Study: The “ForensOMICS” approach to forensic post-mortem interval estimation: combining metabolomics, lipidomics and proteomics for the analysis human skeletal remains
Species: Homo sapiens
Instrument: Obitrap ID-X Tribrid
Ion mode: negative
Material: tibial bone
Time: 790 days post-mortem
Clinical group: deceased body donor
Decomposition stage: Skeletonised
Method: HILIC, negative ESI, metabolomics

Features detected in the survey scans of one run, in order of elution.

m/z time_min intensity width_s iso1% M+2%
751.407 13.59 3.1e4 20 - -
1055.773 13.60 4.4e4 11 74 47
875.610 13.60 2.4e4 20 - -
987.692 13.61 7.3e4 12 81 42
628.799 13.61 2.8e4 16 - -
1169.860 13.61 2.7e4 6 93 -
958.715 13.61 2.4e4 21 94 72
685.422 13.62 2.6e4 8 - -
1180.852 13.62 2.4e4 12 - -
938.699 13.62 2.4e4 18 - -
685.340 13.62 2.4e4 21 - -
913.678 13.63 4.5e4 13 - -
873.699 13.63 3.1e4 16 - -
946.649 13.64 2.6e4 7 - -
937.699 13.65 5.4e4 14 - -
1095.844 13.67 2.4e4 9 - -
703.443 13.71 2.6e4 28 - -
1067.808 13.72 2.6e4 35 - -
421.279 13.72 2.4e4 6 - -
1053.880 13.73 4.4e4 5 77 -
1079.838 13.73 3.1e4 27 - -
502.855 13.73 2.9e4 5 - -
907.881 13.73 2.4e4 7 - -
502.849 13.76 3.4e4 24 - -
998.821 13.76 3.1e4 5 - -
583.882 13.76 2.6e4 31 - -
684.337 13.78 4.4e4 7 48 -
997.818 13.78 4.3e4 5 - -
913.605 13.78 2.3e4 52 - -
780.564 13.80 2.8e4 25 - -
941.776 13.89 2.4e4 14 - -
981.760 13.92 2.9e4 46 - -
1077.834 13.93 5.6e4 56 - -
1112.856 13.94 2.8e4 41 - -
980.759 14.02 7.1e4 49 - -
946.649 14.05 3.2e4 4 - -
760.524 14.10 2.5e4 22 - -
488.322 14.12 2.6e4 6 - -
721.410 14.13 2.4e4 5 - -
477.341 14.16 2.4e4 12 - -
1015.818 14.18 2.4e4 91 85 -
881.661 14.22 2.6e4 10 - -
502.856 14.22 2.5e4 5 - -
1111.854 14.23 3.5e4 51 - -
1121.885 14.24 4.2e4 54 - -
1119.880 14.33 8.5e4 68 85 -
1109.854 14.33 4.5e4 38 92 -
1055.864 14.33 2.6e4 44 - -
1179.848 14.34 2.3e4 27 - -
651.869 14.55 2.4e4 32 - -
1029.833 14.60 2.8e4 32 - -
881.661 14.64 2.7e4 9 - -
1170.863 14.69 2.3e4 21 - -
422.834 14.83 2.7e4 6 - -
